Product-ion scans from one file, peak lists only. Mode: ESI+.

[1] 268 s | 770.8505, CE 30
- 90.9768 638
- 158.9641 428
- 226.8431 82
- 226.8579 44
- 226.8619 24
- 226.9514 999
- 294.9392 23
- 362.9264 135
- 430.9137 179
- 498.9013 322
- 566.8885 229
- 634.8762 195
- 702.8632 80

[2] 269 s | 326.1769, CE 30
- 110.0575 23
- 166.0838 999
- 167.0873 953
- 182.0787 322
- 183.0822 344
- 194.1038 29
- 226.8383 31
- 226.8453 99
- 226.8557 45
- 326.1768 817

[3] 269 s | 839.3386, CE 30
- 90.9768 534
- 158.9641 421
- 226.8446 26
- 226.8491 27
- 226.9513 999
- 294.9388 37
- 362.9264 146
- 430.9137 173
- 498.9010 67
- 566.8884 302
- 634.8759 144
- 702.8633 324
- 770.8508 85

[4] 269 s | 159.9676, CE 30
- 88.0758 108
- 90.9767 107
- 91.9801 108
- 116.0471 999

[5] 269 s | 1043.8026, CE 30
- 158.9642 494
- 159.9677 60
- 226.8360 57
- 226.8446 345
- 226.8530 277
- 226.8600 80
- 226.9515 999
- 227.9548 135
- 294.9390 56
- 362.9263 293
- 363.9288 63
- 430.9136 169
- 431.9163 55
- 498.9010 49
- 566.8877 76
- 634.8768 75
- 635.8804 54
- 702.8619 115
- 703.8665 78
- 770.8502 177
- 771.8535 179
- 838.8400 105
- 839.8406 146
- 906.8245 67
- 907.8268 158
- 941.3188 30
- 975.8141 35

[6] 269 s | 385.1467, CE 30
- 182.0786 45
- 199.0214 34
- 209.1147 694
- 211.9991 98
- 226.8384 58
- 226.8439 104
- 226.8492 138
- 226.8556 103
- 230.0098 136
- 253.0259 40
- 344.0422 38
- 362.0522 70
- 385.1471 999

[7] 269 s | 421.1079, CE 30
- 62.9817 19
- 80.9479 371
- 90.9767 400
- 104.9922 22
- 116.9923 19
- 140.0682 48
- 148.9350 22
- 158.9640 116
- 182.0787 205
- 183.0816 37
- 216.9226 287
- 218.0648 23
- 221.0029 49
- 226.8398 36
- 226.8436 65
- 226.8461 69
- 226.8496 83
- 226.8527 52
- 226.8558 59
- 226.9514 185
- 245.0759 889
- 245.0914 288
- 262.0909 37
- 284.9097 18
- 352.8976 86
- 421.1075 999

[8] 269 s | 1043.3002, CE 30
- 158.9641 446
- 226.8388 36
- 226.8450 74
- 226.8490 85
- 226.8517 54
- 226.8564 58
- 226.9514 999
- 294.9392 60
- 362.9263 302
- 430.9138 159
- 498.9015 45
- 566.8884 49
- 634.8761 111
- 702.8632 168
- 770.8506 393
- 838.8377 224
- 906.8248 206
- 974.8119 41

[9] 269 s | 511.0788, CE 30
- 62.9818 45
- 104.9922 69
- 116.9921 45
- 119.0077 25
- 182.0787 25
- 183.0027 103
- 197.0184 62
- 221.0031 108
- 226.8379 28
- 226.8418 63
- 226.8454 50
- 226.8491 73
- 226.8533 65
- 226.8570 55
- 227.0653 29
- 245.0758 46
- 267.0580 34
- 335.0501 39
- 373.0507 88
- 443.0898 777
- 511.0798 999

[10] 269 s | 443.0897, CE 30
- 62.9818 23
- 104.9922 29
- 119.0079 17
- 182.0786 25
- 221.0028 31
- 226.8379 26
- 226.8549 70
- 227.0652 29
- 245.0756 39
- 267.0575 27
- 443.0898 999

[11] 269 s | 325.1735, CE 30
- 166.0838 999
- 182.0578 52
- 182.0787 320
- 193.0972 86
- 226.8415 21
- 226.8454 51
- 325.1735 456

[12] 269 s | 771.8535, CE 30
- 90.9767 716
- 91.9800 60
- 158.9641 458
- 159.9677 80
- 226.8445 83
- 226.9515 999
- 227.9549 336
- 362.9261 114
- 363.9305 68
- 430.9139 202
- 431.9181 129
- 498.9013 185
- 499.9049 255
- 566.8906 132
- 567.8927 198
- 634.8755 54
- 635.8801 180
- 703.8672 71

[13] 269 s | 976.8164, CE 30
- 158.9642 476
- 160.9682 49
- 226.8413 368
- 226.8589 260
- 226.8724 62
- 226.9515 999
- 227.9549 74
- 228.9555 218
- 362.9268 203
- 364.9296 53
- 430.9147 96
- 568.8931 78
- 636.8807 72
- 702.8647 98
- 703.8674 60
- 704.8680 255
- 772.8595 167
- 840.8432 195
- 908.8319 51

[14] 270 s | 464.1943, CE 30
- 110.0576 36
- 176.0407 21
- 182.0787 999
- 183.0822 477
- 192.0144 20
- 226.8410 38
- 226.8440 74
- 226.8497 51
- 226.8539 20
- 226.8574 37
- 226.8598 23

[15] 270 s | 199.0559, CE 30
- 74.0964 37
- 100.0756 12
- 121.0759 17
- 135.0917 17
- 156.0642 12
- 163.0867 34
- 171.0884 19
- 181.0721 16
- 181.0972 21
- 184.0635 18
- 199.0561 999

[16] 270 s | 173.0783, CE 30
- 70.0651 42
- 173.0784 999

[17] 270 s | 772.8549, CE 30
- 90.9768 888
- 92.9810 64
- 158.9641 544
- 160.9683 93
- 226.8395 257
- 226.8521 542
- 226.8551 615
- 226.9514 999
- 227.9550 123
- 228.9557 294
- 362.9265 123
- 364.9314 62
- 430.9138 112
- 431.9172 52
- 432.9187 136
- 498.9020 170
- 499.9063 51
- 500.9060 329
- 566.8883 78
- 568.8937 207
- 636.8807 205
- 704.8694 118

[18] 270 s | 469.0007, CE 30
- 136.0481 209
- 148.9255 177
- 207.9981 999
- 226.8369 161
- 226.8545 525
- 229.9800 397
- 287.9550 406
- 309.9369 323
- 401.0135 549
- 405.1705 142
- 422.9951 546
- 469.0014 115

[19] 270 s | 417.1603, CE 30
- 62.9818 96
- 136.0480 139
- 172.0595 765
- 212.9745 332
- 226.8495 157
- 280.9621 196
- 304.1019 999
- 348.9497 202

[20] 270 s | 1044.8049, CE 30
- 158.9642 465
- 226.8262 53
- 226.8381 216
- 226.8491 328
- 226.8546 746
- 226.9514 999
- 227.9549 96
- 228.9557 178
- 294.9395 67
- 362.9262 220
- 363.9301 62
- 364.9312 74
- 430.9145 135
- 634.8756 65
- 636.8813 54
- 702.8668 66
- 704.8696 126
- 770.8499 145
- 771.8538 92
- 772.8548 314
- 838.8351 62
- 840.8417 225
- 908.8293 176

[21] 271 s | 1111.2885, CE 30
- 158.9642 484
- 226.8518 218
- 226.9515 999
- 294.9390 72
- 362.9263 384
- 430.9136 289
- 498.9014 40
- 566.8884 57
- 634.8776 33
- 702.8636 200
- 770.8511 173
- 838.8383 386
- 906.8248 274
- 940.8203 46
- 974.8127 193
- 1008.8042 37
- 1042.7988 70

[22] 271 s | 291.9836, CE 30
- 62.9818 93
- 160.0966 105
- 224.0317 101
- 226.8436 198
- 291.9836 999

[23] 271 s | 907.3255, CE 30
- 158.9642 404
- 226.8523 44
- 226.9514 999
- 294.9392 43
- 362.9265 180
- 430.9138 112
- 498.9012 115
- 566.8885 130
- 634.8761 295
- 702.8633 252
- 770.8510 196
- 838.8375 54

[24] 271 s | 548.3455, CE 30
- 89.0597 999
- 133.0857 478
- 226.8401 486
- 226.8560 756
- 539.8317 497

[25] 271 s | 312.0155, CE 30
- 86.9930 37
- 134.0189 239
- 176.0406 999
- 226.8412 75
- 226.8585 56
- 244.0275 147
- 312.0148 42

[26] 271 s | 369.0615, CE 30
- 58.0651 52
- 60.0808 34
- 84.0807 28
- 140.0681 66
- 226.8506 30
- 233.0872 999
- 237.1338 51
- 241.1549 86
- 301.0743 129
- 324.3263 98
- 369.0618 55

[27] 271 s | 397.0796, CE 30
- 86.9931 33
- 134.0188 280
- 144.1018 70
- 158.0302 53
- 176.0406 999
- 226.8519 58
- 254.1611 36
- 261.0935 24
- 329.0922 457
- 352.3581 23
- 397.0786 40

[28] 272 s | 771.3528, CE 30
- 90.9767 649
- 158.9640 448
- 226.8490 22
- 226.9512 999
- 294.9388 23
- 362.9262 146
- 430.9135 233
- 498.9009 353
- 566.8882 261
- 634.8757 191
- 702.8630 83

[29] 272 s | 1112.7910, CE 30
- 158.9641 573
- 226.8408 497
- 226.8491 768
- 226.8584 426
- 226.9514 999
- 227.9552 113
- 228.9560 190
- 362.9269 316
- 364.9306 106
- 430.9146 135
- 432.9184 106
- 702.8643 84
- 704.8692 81
- 772.8542 152
- 838.8382 103
- 839.8397 105
- 840.8424 269
- 907.8277 91
- 908.8291 221
- 976.8159 195
- 1044.8002 67

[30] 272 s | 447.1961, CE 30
- 106.9506 28
- 166.0839 999
- 226.0455 23
- 226.8397 36
- 226.8439 59
- 226.8468 79
- 226.8493 80
- 226.8567 50
- 226.8614 24
- 242.9255 72
- 304.1750 24
- 379.1951 22

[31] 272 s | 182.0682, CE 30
- 110.0576 999
- 136.0755 113
- 165.0544 112

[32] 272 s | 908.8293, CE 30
- 158.9641 519
- 160.9686 90
- 226.8378 120
- 226.8426 126
- 226.8530 666
- 226.9515 999
- 227.9549 141
- 228.9555 261
- 362.9263 159
- 364.9304 72
- 430.9142 73
- 566.8865 61
- 568.8921 68
- 634.8750 97
- 636.8822 252
- 702.8623 106
- 704.8674 257
- 770.8527 58
- 772.8553 189
- 840.8385 67

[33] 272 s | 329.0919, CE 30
- 86.9930 47
- 134.0188 337
- 158.0299 55
- 176.0406 999
- 226.8492 144
- 261.0934 98
- 329.0920 508

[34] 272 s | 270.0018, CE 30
- 70.0652 26
- 169.9857 905
- 183.0650 22
- 193.0971 137
- 211.1073 41
- 226.8494 59
- 252.1454 83
- 270.0017 999

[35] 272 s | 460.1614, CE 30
- 89.0597 28
- 134.0188 235
- 158.0303 54
- 176.0406 999
- 226.8491 144
- 329.0921 791

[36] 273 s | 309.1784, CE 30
- 166.0838 999
- 173.0297 42
- 177.1022 23
- 226.8539 81
- 309.1786 351

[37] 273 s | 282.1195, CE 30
- 150.0774 999
- 282.1197 263

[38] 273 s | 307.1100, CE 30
- 86.9930 42
- 134.0188 212
- 136.0480 28
- 154.0587 21
- 158.0303 52
- 166.0838 33
- 176.0406 999
- 226.8544 32
- 307.1105 56

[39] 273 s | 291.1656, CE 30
- 132.0767 21
- 160.0969 999
- 226.8490 50

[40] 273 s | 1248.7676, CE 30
- 158.9642 474
- 226.8486 999
- 226.9514 860
- 227.9553 129
- 228.9557 91
- 294.9396 63
- 362.9265 385
- 363.9301 78
- 364.9307 82
- 430.9133 288
- 432.9190 84
- 702.8615 67
- 838.8362 82
- 839.8403 88
- 840.8429 97
- 907.8281 67
- 908.8291 89
- 974.8129 107
- 975.8182 147
- 976.8195 186
- 1043.8042 118
- 1044.8048 145
- 1111.7931 99
- 1112.7909 146
